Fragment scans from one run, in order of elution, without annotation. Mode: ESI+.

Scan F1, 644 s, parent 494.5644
122.924|4
213.937|4
264.859|5
270.988|4
349.743|4
356.922|4
379.903|5
381.913|4
391.005|5
406.743|4
452.945|4
460.732|4
471.013|4
494.565|100

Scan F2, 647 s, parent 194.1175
81.073|13
107.054|16
109.925|11
135.044|26
136.048|11
137.112|17
147.050|16
152.931|13
178.972|6
194.119|100

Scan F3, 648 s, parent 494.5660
162.900|4
236.805|5
305.736|5
322.908|4
334.835|4
346.300|6
359.776|5
396.779|7
414.667|5
414.837|5
465.225|5
477.689|6
492.355|4
494.564|100

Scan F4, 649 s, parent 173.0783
130.930|6
131.065|7
131.084|10
132.926|7
132.994|7
133.930|13
145.990|7
149.096|7
163.116|6
173.077|100

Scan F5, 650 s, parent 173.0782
126.971|7
128.097|5
130.059|13
130.931|7
131.076|7
133.929|6
153.940|8
155.978|6
173.080|100

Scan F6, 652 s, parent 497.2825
117.068|5
315.004|6
365.190|5
441.214|17
494.568|100
495.574|37
497.280|55

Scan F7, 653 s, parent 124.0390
118.972|2
124.039|100

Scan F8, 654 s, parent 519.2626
112.952|4
200.121|3
251.046|6
252.165|4
264.924|3
319.197|3
363.172|10
363.986|4
364.180|7
390.743|3
393.290|3
419.234|5
475.293|5
519.259|100

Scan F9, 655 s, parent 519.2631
173.076|8
177.036|11
184.005|9
184.951|8
302.943|8
307.104|12
348.883|8
384.735|8
388.059|7
394.029|8
475.304|10
516.359|8
516.393|15
519.260|100

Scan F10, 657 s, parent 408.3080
81.018|48
136.075|16
150.088|29
162.905|15
184.074|21
206.153|22
218.061|15
220.162|16
221.175|96
250.175|100
251.183|31
266.174|30
267.171|25
362.308|16

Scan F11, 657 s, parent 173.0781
125.965|5
129.067|7
130.062|15
131.085|9
132.081|7
140.963|9
143.974|6
148.939|6
151.939|10
173.076|100

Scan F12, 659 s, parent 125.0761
78.035|47
114.134|57
115.962|38
116.970|100

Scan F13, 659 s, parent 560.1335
89.060|9
189.796|10
200.112|7
223.066|12
268.997|12
287.010|14
288.012|8
300.059|8
302.056|7
356.065|8
374.093|9
398.921|8
558.371|6
560.133|100

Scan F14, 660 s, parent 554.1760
223.065|76
224.064|16
225.043|35
267.005|24
281.048|13
285.012|23
286.007|13
299.062|41
355.070|50
356.075|15
357.073|14
371.103|100
372.104|36
373.104|19

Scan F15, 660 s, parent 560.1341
132.988|11
152.851|17
225.057|16
249.967|10
289.012|19
301.058|10
372.107|18
373.097|13
379.816|10
413.798|10
426.943|11
496.717|11
498.865|16
560.133|100

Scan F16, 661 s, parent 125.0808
79.036|9
83.061|14
84.048|18
102.969|10
116.970|12
125.078|100

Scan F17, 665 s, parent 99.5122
78.996|39
88.007|54
97.008|100

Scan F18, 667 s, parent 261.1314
78.975|6
82.946|5
136.085|7
221.175|8
228.881|11
234.002|4
240.098|10
242.983|6
245.258|5
250.980|4
252.909|7
261.130|100

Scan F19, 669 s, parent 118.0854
116.973|18
117.075|4
117.957|6
117.979|2
118.087|100
118.121|14

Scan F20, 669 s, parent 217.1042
80.947|9
102.049|4
133.928|11
135.924|11
153.936|4
172.099|5
174.953|10
176.093|3
176.949|7
182.896|2
192.969|3
194.999|5
213.875|2
217.104|100

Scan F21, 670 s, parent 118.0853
76.933|4
77.933|4
93.960|4
97.076|4
99.924|4
118.084|100

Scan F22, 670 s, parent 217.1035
115.962|4
133.905|6
133.925|6
134.936|4
135.922|15
151.942|12
157.947|6
173.041|3
174.903|3
192.973|4
194.966|6
200.082|4
200.983|4
217.105|100

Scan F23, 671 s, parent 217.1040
80.947|9
120.910|5
133.929|20
135.899|3
135.923|7
153.938|4
174.957|11
175.959|3
176.956|6
176.979|6
194.036|4
195.087|4
210.888|3
217.104|100

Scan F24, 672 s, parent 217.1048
80.945|4
90.977|10
115.960|4
133.926|11
135.927|7
137.923|5
151.078|4
153.936|9
174.960|12
176.954|16
198.188|8
198.987|3
217.103|100

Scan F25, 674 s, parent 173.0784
104.989|7
123.972|9
125.964|5
128.046|5
128.108|5
130.065|10
151.940|6
154.964|9
157.094|5
173.078|100

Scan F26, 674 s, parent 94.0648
93.057|10
94.064|100

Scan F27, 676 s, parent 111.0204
79.000|35
88.004|66
89.001|18
97.010|100
98.008|39
100.011|17
106.017|20
107.013|22
109.021|14
109.034|21
111.020|20

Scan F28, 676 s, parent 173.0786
128.923|6
130.067|21
133.931|7
134.966|5
151.941|12
154.972|12
173.080|100

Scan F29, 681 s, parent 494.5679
135.011|4
148.078|3
242.283|5
250.182|4
272.264|3
337.169|4
342.278|4
359.974|3
374.206|4
402.737|3
469.081|3
492.323|3
492.555|4
494.568|100

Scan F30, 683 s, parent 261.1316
128.963|10
131.047|7
135.001|10
177.117|11
190.098|7
203.863|8
215.861|11
216.122|9
220.869|6
233.875|10
238.892|7
245.150|4
254.895|6
261.129|100

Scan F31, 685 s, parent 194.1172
89.060|8
117.075|7
133.081|9
135.044|16
149.075|8
152.938|22
177.076|8
194.120|100

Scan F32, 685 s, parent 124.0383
82.936|3
124.039|100

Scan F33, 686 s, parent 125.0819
80.038|74
84.044|54
84.946|50
115.957|100

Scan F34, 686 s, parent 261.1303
135.005|20
164.076|20
179.079|8
218.985|5
219.103|6
219.882|6
222.905|7
225.916|5
233.988|7
249.891|7
261.130|100

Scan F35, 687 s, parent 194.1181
80.950|12
89.061|26
135.047|26
136.049|5
170.988|9
194.115|100

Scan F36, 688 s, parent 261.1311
101.948|8
117.067|13
175.108|5
207.005|15
227.084|12
238.883|11
254.890|12
261.132|100

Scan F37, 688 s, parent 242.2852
114.955|10
115.937|11
126.968|12
175.032|12
182.890|22
185.080|9
196.079|13
199.935|9
200.114|9
201.974|16
207.135|10
217.884|5
242.286|100

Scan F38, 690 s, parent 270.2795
100.987|10
132.990|7
158.153|9
166.985|7
185.864|8
188.111|9
203.137|10
246.001|5
268.276|9
270.281|100

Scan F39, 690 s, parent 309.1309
82.944|5
107.966|12
184.884|8
200.849|14
214.999|11
242.276|8
264.985|9
270.283|19
275.097|8
289.116|13
307.099|12
309.133|100

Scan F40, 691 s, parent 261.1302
162.098|8
189.090|7
215.972|6
225.069|7
237.894|5
239.863|5
254.901|4
259.111|6
261.132|100

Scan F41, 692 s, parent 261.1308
80.949|9
175.987|8
192.101|7
196.995|9
210.069|7
210.880|7
222.865|8
231.897|6
232.892|9
243.888|13
253.909|7
254.886|8
259.284|15
261.131|100

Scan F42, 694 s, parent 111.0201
74.938|12
88.004|99
89.001|12
93.001|15
97.009|100
98.002|13
98.914|19
100.012|26
106.014|33
109.019|26

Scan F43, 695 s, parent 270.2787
84.078|5
97.098|3
102.085|3
132.988|5
135.004|5
136.008|7
154.987|3
163.102|4
172.078|5
184.889|8
200.915|3
212.081|4
270.282|100

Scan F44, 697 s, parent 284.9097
115.964|13
193.086|13
201.032|16
204.920|13
226.041|15
228.899|26
238.877|12
242.285|35
243.882|25
250.248|12
260.855|12
261.895|100
263.902|14
283.160|13

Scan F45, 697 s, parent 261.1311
185.089|4
190.070|7
210.881|7
211.884|8
218.873|6
245.154|4
248.162|9
261.130|100

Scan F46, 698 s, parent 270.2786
83.020|3
101.073|3
123.080|4
135.002|19
136.009|3
186.953|3
218.872|3
225.150|4
226.891|4
227.944|5
230.139|3
231.145|3
252.265|5
270.281|100

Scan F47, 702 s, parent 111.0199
78.999|37
83.999|8
87.990|6
88.005|40
93.001|17
97.009|100
98.008|6
100.014|57
101.080|5
102.046|8
106.014|19
109.020|21

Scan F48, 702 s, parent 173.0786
107.061|9
114.966|5
126.972|6
128.070|6
130.061|19
132.101|7
133.929|23
151.938|6
154.965|6
155.976|5
170.090|4
173.077|100

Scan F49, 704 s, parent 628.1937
207.032|17
223.063|45
225.045|39
281.050|19
285.009|29
299.060|46
355.072|84
356.071|20
357.070|15
359.030|17
371.101|100
372.105|37
373.098|29
445.119|24

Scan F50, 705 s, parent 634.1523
223.063|13
224.062|16
225.046|15
226.045|12
300.064|11
356.068|11
357.064|16
358.069|16
372.102|12
373.104|10
374.101|17
375.100|9
448.112|11
634.153|100

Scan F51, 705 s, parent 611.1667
207.032|30
223.063|77
225.042|23
266.999|29
285.011|34
355.070|79
356.062|38
357.063|23
371.101|100
372.111|25
373.099|29
445.118|28
608.348|21
609.345|82

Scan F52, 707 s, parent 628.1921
223.066|53
224.063|27
225.042|34
281.050|41
285.005|29
299.065|46
355.016|18
355.066|45
371.098|100
372.095|56
373.097|24
445.115|29
446.121|31
625.379|32

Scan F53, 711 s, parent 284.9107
82.945|22
99.017|24
109.101|39
115.961|29
210.888|43
217.886|68
228.898|23
230.848|23
233.895|65
243.881|71
245.877|39
261.898|100
262.893|41
279.913|49

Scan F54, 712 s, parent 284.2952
138.133|4
168.043|4
191.863|4
210.883|7
230.864|7
239.932|4
243.880|12
245.877|4
257.046|4
259.899|5
261.895|22
265.866|4
279.906|5
284.297|100

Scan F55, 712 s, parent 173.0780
130.929|6
133.930|14
149.002|7
151.935|20
173.078|100

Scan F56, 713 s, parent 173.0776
114.094|12
130.067|17
131.083|7
133.929|4
148.941|8
155.971|12
173.078|100

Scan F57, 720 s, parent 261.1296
80.949|15
115.970|10
126.063|11
146.079|8
199.992|8
208.116|9
213.897|9
219.094|6
219.886|6
230.953|4
233.904|7
241.883|4
259.130|5
261.131|100

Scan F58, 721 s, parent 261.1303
119.951|7
143.072|8
151.097|10
207.116|8
210.886|7
218.876|10
220.866|7
228.886|10
232.894|7
233.891|7
236.887|10
238.961|10
256.889|10
261.129|100

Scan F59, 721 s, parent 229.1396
114.064|12
115.071|10
115.874|8
130.085|12
133.988|9
141.980|13
147.058|13
184.890|14
187.984|29
188.975|16
202.097|9
202.134|8
205.994|8
229.143|100

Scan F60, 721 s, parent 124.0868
83.063|3
124.087|100

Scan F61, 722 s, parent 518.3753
249.070|36
305.130|50
306.129|5
361.193|93
362.197|18
417.255|55
418.259|17
473.319|100
474.324|25
515.357|5
518.373|46

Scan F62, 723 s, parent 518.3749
249.068|34
250.067|5
305.129|34
306.136|8
307.130|5
361.191|73
362.196|17
363.187|5
417.255|48
418.259|14
473.315|100
473.926|6
474.322|30
518.373|38

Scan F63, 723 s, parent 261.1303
76.928|10
80.947|7
115.964|12
135.002|20
161.094|8
164.068|9
181.120|9
184.871|8
210.891|7
233.900|18
235.902|9
238.993|8
259.274|10
261.130|100

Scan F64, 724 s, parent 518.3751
169.168|11
184.072|12
190.896|19
249.071|32
267.054|10
269.090|10
305.127|43
306.131|24
361.188|29
417.256|39
418.252|11
473.246|14
473.315|100
518.369|41

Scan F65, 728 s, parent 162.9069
107.061|9
117.975|4
119.982|12
137.981|7
145.038|7
162.904|100

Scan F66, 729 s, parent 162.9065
76.103|13
91.937|17
117.978|6
147.088|5
162.906|100

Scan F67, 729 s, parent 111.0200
88.003|54
91.007|22
97.010|98
100.016|67
106.013|95
109.019|100

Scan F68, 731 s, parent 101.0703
94.504|5
101.070|100

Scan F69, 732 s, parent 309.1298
80.947|16
82.943|11
150.127|11
177.009|11
181.083|10
185.014|9
248.197|10
270.284|6
272.878|10
274.085|9
302.906|6
307.160|21
307.277|8
309.130|100

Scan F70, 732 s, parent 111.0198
78.998|25
79.996|18
88.002|54
89.002|17
91.004|16
94.000|19
97.010|100
100.009|42
106.007|8
109.017|15
111.020|44

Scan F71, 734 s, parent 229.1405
79.056|7
119.965|7
133.969|6
148.091|12
149.070|7
150.086|8
163.957|13
182.899|10
184.854|7
184.892|14
186.980|12
187.981|10
188.086|6
229.141|100

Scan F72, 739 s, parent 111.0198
88.004|21
89.001|16
92.003|11
96.982|7
97.009|100
98.006|31
100.014|11
106.014|21
109.020|33

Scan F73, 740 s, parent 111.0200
78.999|31
84.991|34
88.003|55
97.009|95
100.012|100
106.015|72
106.866|26
109.016|42

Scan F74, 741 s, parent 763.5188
101.071|100
102.073|13
124.999|8
184.074|66
658.521|4
760.574|9
761.590|11
761.643|5
763.518|7

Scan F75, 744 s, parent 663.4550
203.016|7
327.078|16
383.095|6
383.134|12
384.145|15
439.207|40
495.267|51
496.267|25
528.793|6
551.333|61
552.334|20
607.393|33
608.401|10
663.457|100

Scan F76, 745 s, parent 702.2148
223.065|49
225.044|33
281.052|26
285.014|22
297.080|20
299.067|45
300.062|18
355.071|74
356.070|27
359.029|24
371.106|100
372.098|23
429.088|27
445.120|49

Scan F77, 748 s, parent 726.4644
87.044|5
495.268|6
663.453|5
685.438|100
686.440|35
687.444|9

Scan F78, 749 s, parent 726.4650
87.044|4
607.396|5
664.468|6
685.372|5
685.439|100
686.440|43
687.450|7

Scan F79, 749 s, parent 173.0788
104.997|19
128.103|6
130.059|5
173.081|100

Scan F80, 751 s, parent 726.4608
551.331|6
663.446|5
664.456|5
685.433|100
686.439|46
687.442|8

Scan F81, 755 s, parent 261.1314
80.946|6
82.942|6
116.970|8
117.958|11
191.004|7
192.857|6
193.889|8
195.987|6
231.859|8
233.901|6
244.882|7
245.162|10
256.894|10
261.131|100

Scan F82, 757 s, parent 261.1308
184.886|7
192.885|8
198.971|4
203.084|9
215.885|11
221.869|8
231.152|11
233.887|7
243.882|6
245.158|8
259.086|7
261.131|100

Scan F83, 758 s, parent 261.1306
80.946|8
175.981|5
199.132|5
202.867|5
202.971|6
220.169|10
243.139|5
245.152|6
261.130|100

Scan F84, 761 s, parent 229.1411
118.964|8
119.974|11
126.056|5
130.084|7
148.086|5
150.065|9
182.957|5
187.981|10
188.098|5
189.115|6
211.057|4
213.136|5
229.139|100

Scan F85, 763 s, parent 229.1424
115.077|15
130.160|15
145.954|13
148.104|13
157.971|8
184.887|12
186.832|8
202.133|8
211.015|11
211.119|9
229.140|100

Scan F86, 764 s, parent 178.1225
119.051|7
132.919|9
135.928|28
136.077|10
136.927|9
150.109|9
153.944|34
160.068|7
161.117|12
178.125|100

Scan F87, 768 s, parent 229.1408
91.980|4
118.962|8
146.956|7
163.963|7
187.988|10
190.100|14
203.800|11
204.945|8
212.132|6
229.140|100

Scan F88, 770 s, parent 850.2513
184.074|38
223.065|44
225.042|29
267.001|47
281.049|32
285.007|35
299.059|40
355.070|79
356.070|43
357.073|35
359.029|49
371.108|100
372.103|35
445.119|51

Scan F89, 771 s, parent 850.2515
184.075|27
223.067|37
225.046|25
281.051|25
285.011|25
299.061|43
355.069|93
356.063|38
357.067|25
359.030|27
371.102|100
372.100|42
445.120|43
850.248|21

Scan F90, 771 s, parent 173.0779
90.978|9
104.994|21
130.062|19
131.083|12
133.932|11
144.103|8
173.081|100

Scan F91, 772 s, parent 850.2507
223.064|51
225.044|34
281.050|37
285.011|58
299.063|52
341.019|28
355.070|100
356.070|51
359.031|36
371.104|71
372.102|46
373.098|28
445.120|57
850.250|39

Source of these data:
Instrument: maXis
Sample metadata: run type: pooled QC
Title: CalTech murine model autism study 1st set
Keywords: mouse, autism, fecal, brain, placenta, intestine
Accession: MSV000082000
